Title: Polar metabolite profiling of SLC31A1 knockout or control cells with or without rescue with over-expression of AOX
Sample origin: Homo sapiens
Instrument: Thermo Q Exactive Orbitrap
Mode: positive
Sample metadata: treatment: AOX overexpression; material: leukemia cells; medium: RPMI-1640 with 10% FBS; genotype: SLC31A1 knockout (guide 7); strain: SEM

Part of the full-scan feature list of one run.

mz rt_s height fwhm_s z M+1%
561.104 707 2.2e4 21 - -
152.056 708 1.8e5 24 - -
507.026 708 5.3e4 14 - -
370.077 708 4.1e4 29 - -
484.975 708 3.9e4 20 - -
502.002 708 3.8e4 21 - -
444.378 708 3.2e4 135 - -
546.131 708 2.7e4 6 - -
321.092 710 2.7e5 11 - -
356.081 710 2.2e5 32 - -
296.097 710 1.7e5 11 - -
257.077 710 1.6e5 11 - -
147.076 710 1.1e5 18 - -
319.076 710 1.0e5 17 - -
275.087 710 9.6e4 11 - -
303.082 710 9.4e4 17 - -
320.108 710 5.0e4 24 - -
233.077 710 4.5e4 15 - -
195.077 710 3.3e4 9 - -
186.076 710 3.3e4 40 - -
149.071 710 3.2e4 361 - -
365.101 710 3.1e4 15 - -
522.009 710 3.0e4 12 - -
317.048 711 2.4e5 35 1 12
710.216 711 1.4e5 37 - -
370.096 711 1.2e5 15 - -
375.052 711 7.3e4 37 - -
352.086 711 6.3e4 32 - -
256.030 711 5.8e4 20 - -
828.753 711 5.4e4 28 - -
310.008 711 5.3e4 8 - -
994.103 711 4.2e4 21 - -
388.086 711 4.0e4 35 - -
274.041 711 3.3e4 14 - -
175.181 711 3.2e4 68 - -
680.473 711 2.4e4 114 - -
374.973 711 2.2e4 12 - -
188.176 713 2.1e5 63 - -
297.056 713 1.5e5 18 - -
993.502 713 1.1e5 31 - -
